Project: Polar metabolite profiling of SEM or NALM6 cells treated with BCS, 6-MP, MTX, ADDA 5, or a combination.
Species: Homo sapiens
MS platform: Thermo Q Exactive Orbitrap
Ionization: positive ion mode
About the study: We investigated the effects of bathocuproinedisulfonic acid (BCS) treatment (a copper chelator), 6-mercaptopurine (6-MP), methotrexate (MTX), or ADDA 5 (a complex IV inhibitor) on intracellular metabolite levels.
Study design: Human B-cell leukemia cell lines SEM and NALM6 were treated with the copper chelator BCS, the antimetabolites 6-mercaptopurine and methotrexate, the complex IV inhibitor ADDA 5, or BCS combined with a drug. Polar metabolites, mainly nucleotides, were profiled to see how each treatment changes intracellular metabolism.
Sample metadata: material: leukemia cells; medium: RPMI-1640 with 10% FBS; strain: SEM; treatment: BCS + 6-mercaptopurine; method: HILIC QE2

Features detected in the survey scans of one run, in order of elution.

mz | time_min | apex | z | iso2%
211.119 | 6.01 | 8.7e5 | - | -
171.088 | 6.01 | 8.6e5 | - | -
146.092 | 6.01 | 8.5e5 | - | -
134.071 | 6.01 | 8.3e5 | - | -
178.098 | 6.01 | 8.2e5 | - | -
253.082 | 6.01 | 8.0e5 | - | -
188.093 | 6.01 | 8.0e5 | - | -
124.051 | 6.01 | 7.9e5 | - | -
213.098 | 6.01 | 7.9e5 | - | -
223.119 | 6.01 | 7.9e5 | - | -
199.119 | 6.01 | 7.7e5 | - | -
225.087 | 6.01 | 7.7e5 | - | -
108.056 | 6.01 | 7.7e5 | - | -
156.113 | 6.01 | 7.3e5 | - | -
130.061 | 6.01 | 7.2e5 | - | -
236.114 | 6.01 | 7.1e5 | - | -
232.119 | 6.01 | 7.0e5 | - | -
195.124 | 6.01 | 7.0e5 | - | -
189.114 | 6.01 | 6.8e5 | - | -
218.104 | 6.01 | 6.5e5 | - | -
180.113 | 6.01 | 6.5e5 | - | -
159.077 | 6.01 | 6.5e5 | - | -
98.060 | 6.01 | 6.4e5 | - | -
196.108 | 6.01 | 6.3e5 | - | -
194.093 | 6.01 | 6.3e5 | - | -
117.102 | 6.01 | 6.3e5 | - | -
171.076 | 6.01 | 6.0e5 | - | -
138.116 | 6.01 | 6.0e5 | - | -
217.119 | 6.01 | 6.0e5 | - | -
180.088 | 6.01 | 6.0e5 | - | -
130.159 | 6.01 | 5.9e5 | - | -
212.114 | 6.01 | 5.8e5 | - | -
127.098 | 6.01 | 5.7e5 | - | -
222.135 | 6.01 | 5.7e5 | - | -
224.114 | 6.01 | 5.7e5 | - | -
275.124 | 6.01 | 5.6e5 | - | -
162.103 | 6.01 | 5.5e5 | - | -
154.061 | 6.01 | 5.4e5 | - | -
87.100 | 6.01 | 5.4e5 | - | -
221.103 | 6.01 | 5.4e5 | - | -
247.130 | 6.01 | 5.3e5 | - | -
114.055 | 6.01 | 5.3e5 | - | -
234.135 | 6.01 | 5.2e5 | - | -
180.077 | 6.01 | 5.2e5 | - | -
127.050 | 6.01 | 5.0e5 | - | -
150.066 | 6.01 | 5.0e5 | - | -
200.103 | 6.01 | 5.0e5 | - | -
226.180 | 6.01 | 5.0e5 | - | -
231.135 | 6.01 | 5.0e5 | - | -
180.124 | 6.01 | 4.9e5 | - | -
181.072 | 6.01 | 4.9e5 | - | -
100.076 | 6.01 | 4.8e5 | - | -
100.039 | 6.01 | 4.7e5 | - | -
198.087 | 6.01 | 4.7e5 | - | -
169.072 | 6.01 | 4.7e5 | - | -
172.072 | 6.01 | 4.7e5 | - | -
161.092 | 6.01 | 4.7e5 | - | -
245.114 | 6.01 | 4.6e5 | - | -
238.130 | 6.01 | 4.6e5 | - | -
187.098 | 6.01 | 4.5e5 | - | -
182.104 | 6.01 | 4.5e5 | - | -
210.099 | 6.01 | 4.4e5 | - | -
233.114 | 6.01 | 4.3e5 | - | -
216.124 | 6.01 | 4.3e5 | - | -
191.129 | 6.01 | 4.3e5 | - | -
250.130 | 6.01 | 4.3e5 | - | -
226.130 | 6.01 | 4.2e5 | - | -
259.130 | 6.01 | 4.1e5 | - | -
219.135 | 6.01 | 4.0e5 | - | -
177.077 | 6.01 | 4.0e5 | - | -
234.098 | 6.01 | 4.0e5 | - | -
207.088 | 6.01 | 3.9e5 | - | -
133.061 | 6.01 | 3.9e5 | - | -
153.066 | 6.01 | 3.8e5 | - | -
152.118 | 6.01 | 3.8e5 | - | -
143.093 | 6.01 | 3.8e5 | - | -
206.140 | 6.01 | 3.8e5 | - | -
239.114 | 6.01 | 3.8e5 | - | -
139.062 | 6.01 | 3.7e5 | - | -
86.072 | 6.01 | 3.6e5 | - | -
82.065 | 6.01 | 3.6e5 | - | -
214.109 | 6.01 | 3.6e5 | - | -
123.092 | 6.01 | 3.6e5 | - | -
157.108 | 6.01 | 3.5e5 | - | -
229.120 | 6.01 | 3.4e5 | - | -
210.135 | 6.01 | 3.4e5 | - | -
173.082 | 6.01 | 3.4e5 | - | -
249.145 | 6.01 | 3.4e5 | - | -
225.098 | 6.01 | 3.3e5 | - | -
171.124 | 6.01 | 3.1e5 | - | -
263.125 | 6.01 | 3.1e5 | - | -
244.190 | 6.01 | 3.0e5 | - | -
261.145 | 6.01 | 3.0e5 | - | -
203.093 | 6.01 | 3.0e5 | - | -
243.135 | 6.01 | 2.9e5 | - | -
235.130 | 6.01 | 2.9e5 | - | -
71.060 | 6.01 | 2.8e5 | - | -
278.087 | 6.01 | 2.8e5 | - | -
254.095 | 6.01 | 2.7e5 | - | -
197.092 | 6.01 | 2.7e5 | - | -
